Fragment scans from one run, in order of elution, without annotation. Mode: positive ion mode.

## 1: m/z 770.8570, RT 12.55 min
(158.9655,30)
(221.9331,11)
(226.8013,11)
(226.9507,100)
(227.9526,17)
(267.1115,14)
(294.9439,19)
(362.9336,12)
(414.2754,11)
(430.9145,13)
(491.2812,11)
(498.8936,19)
(519.3163,12)
(665.9625,12)

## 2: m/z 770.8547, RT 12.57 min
(158.9370,9)
(158.9649,36)
(159.9624,11)
(166.0966,9)
(213.9561,10)
(226.9515,100)
(227.9462,9)
(244.9236,10)
(295.9547,11)
(362.8759,9)
(362.9306,23)
(430.9139,16)
(481.8990,10)
(498.8978,13)

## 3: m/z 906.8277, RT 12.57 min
(158.9673,14)
(226.9540,100)
(230.9534,14)
(281.0511,11)
(295.9341,11)
(335.0564,14)
(355.0853,13)
(362.9208,26)
(430.9105,28)
(498.8863,21)
(500.9626,12)
(512.3323,13)
(518.9850,11)
(570.8898,14)

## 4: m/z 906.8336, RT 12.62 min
(158.9671,18)
(222.0874,9)
(226.9520,100)
(227.9568,8)
(294.9346,18)
(301.0612,12)
(329.2422,9)
(361.8419,8)
(362.9276,54)
(400.9940,10)
(430.9171,42)
(431.9077,11)
(472.1926,8)
(565.1034,8)

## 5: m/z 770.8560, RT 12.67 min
(158.2004,8)
(158.9347,7)
(158.9641,32)
(171.8609,8)
(199.0073,6)
(226.9530,100)
(227.9489,12)
(230.9355,8)
(265.9679,7)
(298.9193,7)
(430.9225,21)
(474.8824,7)
(493.1184,7)
(601.4867,6)

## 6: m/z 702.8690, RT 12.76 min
(135.1203,7)
(158.9642,36)
(159.9615,8)
(180.0573,9)
(226.9508,100)
(227.9494,11)
(230.9168,8)
(243.0549,8)
(294.9396,8)
(362.9248,12)
(375.1823,8)
(430.9152,10)
(502.8794,7)
(698.0597,8)

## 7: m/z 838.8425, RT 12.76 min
(158.9668,12)
(160.9682,6)
(226.9502,100)
(230.0043,6)
(238.2631,7)
(269.0695,7)
(294.9417,9)
(320.8703,6)
(354.8937,6)
(362.9289,29)
(421.9119,7)
(430.9189,16)
(432.0203,6)
(836.5845,6)

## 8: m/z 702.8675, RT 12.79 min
(129.9968,12)
(158.9633,77)
(159.9648,20)
(178.9321,13)
(194.1515,14)
(200.9403,10)
(226.9523,100)
(228.9522,12)
(239.0903,14)
(251.1515,11)
(265.9738,10)
(358.0803,10)
(362.9278,22)
(363.9189,14)

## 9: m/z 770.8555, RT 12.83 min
(129.9858,8)
(158.9641,36)
(226.9512,100)
(226.9875,7)
(227.9528,9)
(228.9942,7)
(244.1770,6)
(362.9261,17)
(363.9401,9)
(399.4257,6)
(407.8747,7)
(430.9238,17)
(575.3266,7)
(693.4104,6)

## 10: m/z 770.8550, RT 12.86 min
(129.9881,6)
(158.9659,23)
(166.9728,7)
(192.1439,10)
(226.9518,100)
(265.9713,12)
(294.9347,12)
(321.8663,6)
(430.9147,19)
(437.1997,7)
(503.2336,7)
(621.3934,7)
(637.3708,7)
(768.5346,6)

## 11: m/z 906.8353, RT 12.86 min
(119.9840,12)
(151.8275,11)
(158.9657,31)
(215.9173,16)
(226.9498,100)
(227.9626,15)
(283.2564,10)
(357.0765,11)
(362.9223,76)
(368.0320,13)
(425.4527,10)
(430.9132,38)
(566.8940,10)
(736.5103,12)

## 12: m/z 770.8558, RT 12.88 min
(107.9765,9)
(128.9531,9)
(158.9649,20)
(159.0552,9)
(226.9497,100)
(294.9389,8)
(301.2099,8)
(362.9230,23)
(369.0290,8)
(430.9129,19)
(430.9505,8)
(431.3225,10)
(594.8618,8)
(745.7981,9)

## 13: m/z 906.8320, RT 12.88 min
(95.9866,11)
(97.0405,9)
(132.1595,11)
(158.9654,22)
(159.9617,10)
(226.9509,100)
(228.9557,16)
(362.9288,44)
(363.9351,9)
(430.7770,9)
(430.9128,18)
(498.8966,11)
(553.2205,13)
(600.4865,10)

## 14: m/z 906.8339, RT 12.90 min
(132.8330,9)
(158.9647,20)
(163.9721,13)
(197.9837,10)
(226.9518,100)
(294.9424,14)
(362.9242,37)
(430.9145,31)
(431.2644,9)
(431.9209,16)
(498.8956,12)
(566.8779,12)
(610.0439,10)
(702.8512,13)

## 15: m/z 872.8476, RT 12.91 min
(129.9925,15)
(158.9627,35)
(195.9530,13)
(226.9514,100)
(294.9308,13)
(330.2433,15)
(335.2279,14)
(362.9311,32)
(430.9082,29)
(431.9198,20)
(469.9165,25)
(498.9001,23)
(566.8936,14)
(634.8954,21)

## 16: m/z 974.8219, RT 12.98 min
(158.9679,16)
(191.1134,8)
(226.9533,100)
(265.7473,9)
(294.9377,15)
(362.9277,41)
(379.9245,11)
(422.8701,9)
(430.9096,33)
(488.8672,8)
(498.9065,16)
(533.8353,9)
(559.5035,14)
(660.8266,9)

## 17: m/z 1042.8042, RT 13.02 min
(129.9860,12)
(158.9605,10)
(226.9520,100)
(270.9281,11)
(294.9355,16)
(362.9229,42)
(430.9142,47)
(432.9283,13)
(492.2267,12)
(499.9087,11)
(566.8982,17)
(631.0260,12)
(634.8729,21)
(663.8597,11)

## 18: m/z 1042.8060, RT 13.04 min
(158.9642,15)
(200.9578,9)
(226.8526,10)
(226.9524,100)
(227.1165,13)
(228.9627,11)
(294.9369,22)
(358.8802,10)
(362.9218,27)
(430.9149,34)
(432.9196,10)
(498.9008,19)
(634.8849,12)
(782.8431,11)

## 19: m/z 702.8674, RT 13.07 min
(95.9945,10)
(104.8864,10)
(158.9639,89)
(224.9381,9)
(226.9511,100)
(227.9543,10)
(362.9294,18)
(430.9010,15)
(502.8852,9)
(538.3929,9)
(583.8794,10)
(660.4174,13)
(665.4239,10)
(699.8663,10)

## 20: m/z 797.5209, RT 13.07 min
(121.1072,6)
(145.0456,7)
(145.1032,7)
(149.1303,9)
(200.9549,7)
(243.0929,9)
(335.2601,10)
(456.4712,6)
(498.3297,8)
(519.2967,91)
(520.2926,9)
(521.2995,7)
(624.8759,7)
(797.5213,100)

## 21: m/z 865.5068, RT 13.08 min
(121.0962,9)
(140.1028,8)
(226.9538,17)
(259.0827,13)
(299.0619,11)
(335.2582,8)
(362.9268,12)
(435.0590,9)
(519.2952,62)
(520.2930,27)
(797.5156,100)
(798.5211,38)
(799.5283,14)
(800.5290,9)

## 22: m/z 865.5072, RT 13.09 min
(115.0413,7)
(158.9639,10)
(226.9443,9)
(228.9555,6)
(236.2647,7)
(336.2416,6)
(519.2938,30)
(520.2979,16)
(521.2951,8)
(644.1613,6)
(797.5146,100)
(798.5193,64)
(799.5194,25)
(819.4954,12)

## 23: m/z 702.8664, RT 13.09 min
(101.9576,8)
(144.0824,9)
(158.9636,46)
(160.9836,8)
(178.8845,8)
(181.1864,10)
(192.8036,10)
(193.0745,8)
(226.9516,100)
(228.9585,8)
(265.9580,8)
(294.9461,12)
(362.9333,13)
(382.8899,8)

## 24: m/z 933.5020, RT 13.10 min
(129.9925,11)
(153.1372,10)
(226.9492,18)
(265.9742,13)
(336.2635,12)
(362.9294,14)
(442.8687,12)
(519.2958,43)
(520.2955,21)
(634.8502,11)
(797.5166,100)
(798.5114,72)
(799.5182,18)
(931.1718,12)

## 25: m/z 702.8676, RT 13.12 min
(142.9868,8)
(158.9645,61)
(160.9661,9)
(194.9987,7)
(226.9520,100)
(227.9500,11)
(327.2017,8)
(362.9315,14)
(404.8296,8)
(498.8675,8)
(623.8167,7)
(635.4226,8)
(651.1313,9)
(701.3257,8)

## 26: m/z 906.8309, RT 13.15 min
(158.9634,43)
(226.9509,100)
(227.9526,25)
(253.8719,11)
(283.2614,12)
(294.9371,43)
(311.2928,21)
(362.9245,33)
(430.9131,37)
(431.9096,16)
(435.2332,11)
(498.8931,14)
(520.9780,11)
(702.8603,14)

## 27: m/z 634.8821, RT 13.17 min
(116.0490,7)
(158.9646,61)
(175.1220,8)
(226.9524,100)
(265.9679,8)
(293.1541,8)
(294.9253,8)
(336.8479,9)
(362.9250,8)
(364.1665,9)
(519.2576,8)
(579.1422,9)
(599.3798,7)
(625.8212,9)

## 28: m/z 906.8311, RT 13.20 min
(107.9723,11)
(158.9649,36)
(183.8080,13)
(197.9978,13)
(225.0426,15)
(226.9506,100)
(294.9287,14)
(362.9256,26)
(380.9353,12)
(400.9984,13)
(430.9078,56)
(438.2822,11)
(469.9252,19)
(566.8747,12)

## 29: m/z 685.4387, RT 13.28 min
(153.0241,11)
(159.1129,11)
(226.9497,11)
(249.1154,12)
(298.9070,12)
(329.2424,13)
(417.3263,11)
(430.9092,10)
(441.3708,12)
(482.2230,11)
(557.3382,12)
(559.6853,14)
(683.4882,11)
(685.4361,100)

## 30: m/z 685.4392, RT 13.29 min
(129.9903,10)
(146.9164,9)
(151.9648,9)
(158.9675,10)
(226.9477,17)
(243.1113,10)
(430.9051,9)
(471.2246,10)
(497.2661,9)
(581.3092,9)
(648.9289,8)
(650.3899,10)
(663.5153,10)
(685.4352,100)

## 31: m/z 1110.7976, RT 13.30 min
(158.9646,15)
(226.9521,100)
(229.9657,10)
(294.9419,15)
(320.8710,9)
(338.9773,10)
(362.9265,31)
(430.9166,20)
(498.9005,18)
(499.9081,16)
(566.8870,20)
(632.4459,9)
(703.8471,10)
(773.5154,10)

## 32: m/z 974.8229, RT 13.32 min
(187.7819,10)
(226.9523,100)
(227.9324,11)
(242.9333,12)
(266.9647,10)
(294.9344,24)
(309.1468,10)
(352.8982,12)
(362.9228,32)
(430.9133,40)
(463.2433,11)
(471.3359,11)
(498.8909,30)
(567.2904,11)

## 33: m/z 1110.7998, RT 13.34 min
(158.9669,22)
(226.9520,100)
(265.9667,15)
(294.9344,23)
(362.9194,23)
(364.9214,12)
(397.2231,13)
(430.9146,31)
(498.8971,16)
(567.8861,12)
(591.9161,14)
(634.8564,28)
(653.8428,14)
(838.8350,18)

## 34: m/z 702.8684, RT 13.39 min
(156.9515,7)
(158.9643,56)
(186.0385,7)
(211.0324,7)
(226.9519,100)
(227.9565,10)
(244.0810,9)
(358.1346,8)
(362.9323,15)
(400.2740,9)
(430.9056,10)
(435.2424,7)
(452.4074,8)
(543.3836,7)

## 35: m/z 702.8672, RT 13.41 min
(112.8555,7)
(158.9649,25)
(226.9534,100)
(265.9645,11)
(294.9360,10)
(295.0934,7)
(306.0135,9)
(357.1634,8)
(359.8804,7)
(362.9189,11)
(398.2616,7)
(463.3008,7)
(498.8979,7)
(669.4590,7)

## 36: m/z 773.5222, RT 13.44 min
(107.9620,7)
(129.9155,8)
(158.9612,37)
(200.9606,7)
(226.9526,100)
(265.9602,8)
(294.9380,8)
(362.9319,12)
(430.9204,13)
(495.2890,10)
(496.2974,14)
(499.9083,8)
(519.2972,22)
(773.5173,60)

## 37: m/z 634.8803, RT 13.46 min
(150.1352,8)
(158.9641,47)
(212.2278,9)
(222.0374,12)
(226.9535,100)
(239.2386,9)
(266.2797,11)
(270.3254,10)
(279.1230,7)
(311.2999,9)
(326.9461,8)
(471.3414,7)
(569.3320,8)
(599.8967,10)

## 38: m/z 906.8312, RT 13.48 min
(114.0531,15)
(158.9656,68)
(226.9531,100)
(227.9442,14)
(227.9722,14)
(265.9581,23)
(294.9416,24)
(300.0060,14)
(316.8696,13)
(335.7133,13)
(362.9304,47)
(428.9495,14)
(430.9138,30)
(431.9135,14)

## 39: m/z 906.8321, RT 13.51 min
(149.0448,11)
(158.9641,42)
(190.8495,11)
(210.1974,11)
(226.9513,100)
(287.3192,11)
(294.9354,11)
(311.2932,17)
(331.0292,13)
(362.9290,45)
(395.0823,11)
(430.9145,19)
(432.9103,13)
(434.8933,11)

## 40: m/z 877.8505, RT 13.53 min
(158.9634,36)
(200.9568,17)
(226.9507,100)
(265.9609,22)
(329.2458,13)
(362.9333,27)
(401.9594,16)
(404.9213,13)
(498.9092,16)
(522.2050,13)
(566.8647,12)
(582.8839,13)
(616.4857,14)
(625.4924,12)

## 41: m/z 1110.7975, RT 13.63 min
(158.9629,16)
(226.9523,100)
(265.9562,10)
(278.9836,10)
(362.9304,50)
(375.9434,10)
(430.9144,53)
(437.1915,11)
(470.3268,9)
(606.9175,11)
(627.8900,10)
(676.8501,10)
(735.1514,11)
(913.2291,11)

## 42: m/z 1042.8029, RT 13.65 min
(158.9680,14)
(159.9703,9)
(200.9476,10)
(216.9363,9)
(226.9514,100)
(228.9589,12)
(321.2494,14)
(325.2930,9)
(362.9209,48)
(364.9421,9)
(430.9075,75)
(498.9025,11)
(558.8622,9)
(566.8945,10)

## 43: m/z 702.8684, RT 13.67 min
(144.0910,6)
(144.1316,6)
(158.9099,5)
(158.9629,40)
(159.9628,9)
(189.1405,5)
(226.9523,100)
(232.9120,6)
(294.9497,5)
(362.9297,17)
(382.1861,5)
(429.3371,6)
(668.8998,5)
(700.4464,5)

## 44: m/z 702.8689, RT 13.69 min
(108.9901,6)
(126.8575,7)
(158.9647,26)
(160.9811,7)
(206.8203,7)
(226.9517,100)
(227.9513,7)
(248.8955,6)
(294.9416,9)
(325.1526,6)
(362.9283,17)
(430.9097,6)
(698.9965,12)
(699.9813,8)

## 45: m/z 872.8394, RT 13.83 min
(158.9692,25)
(197.9799,18)
(221.1224,12)
(226.9537,100)
(228.9625,17)
(244.2244,12)
(362.7942,11)
(362.9287,24)
(366.8999,11)
(430.9148,26)
(463.2202,12)
(486.3548,11)
(496.9283,11)
(837.3494,11)

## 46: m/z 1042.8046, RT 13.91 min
(158.9640,27)
(221.9719,13)
(226.9507,100)
(294.9279,11)
(362.9266,64)
(379.9168,11)
(430.9148,54)
(430.9631,13)
(432.9155,27)
(458.8343,11)
(498.9061,56)
(566.8912,30)
(572.2278,11)
(702.8445,11)

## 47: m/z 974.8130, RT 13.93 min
(119.0204,9)
(132.9894,7)
(136.0270,9)
(158.9613,18)
(226.9510,100)
(243.9380,7)
(349.0964,8)
(362.9251,47)
(430.9201,28)
(496.9056,8)
(498.9055,12)
(500.9065,8)
(561.3169,8)
(566.8635,8)

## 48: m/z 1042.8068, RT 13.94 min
(158.9648,11)
(226.7421,13)
(226.9514,100)
(227.9545,18)
(228.9600,15)
(229.9994,11)
(294.9470,11)
(362.9288,38)
(430.9068,41)
(431.9142,17)
(498.8889,28)
(566.8895,14)
(634.8671,12)
(906.8438,12)

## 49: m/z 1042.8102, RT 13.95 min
(158.9656,15)
(163.9490,11)
(197.8155,11)
(226.9498,100)
(228.9616,11)
(294.9388,22)
(362.9261,34)
(430.9144,48)
(431.9221,12)
(432.9106,15)
(498.8954,25)
(542.8809,11)
(566.8908,23)
(592.6641,11)

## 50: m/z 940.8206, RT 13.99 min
(155.8409,13)
(158.9641,20)
(168.8965,15)
(197.9686,19)
(226.9522,100)
(227.9536,14)
(265.9637,13)
(329.2274,14)
(362.9303,19)
(366.1589,14)
(430.9164,56)
(467.2747,15)
(484.9709,13)
(498.9061,13)

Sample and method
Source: Psychotria acuminata
MS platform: impact
Preparation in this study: Plant extracts analysed at 10x, 20x or 100x dilution by LC-MS/MS on a Bruker impact QTOF.
This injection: dose: 10x dilution; material: plant extract
Data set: Psychotria Plant Extracts
MassIVE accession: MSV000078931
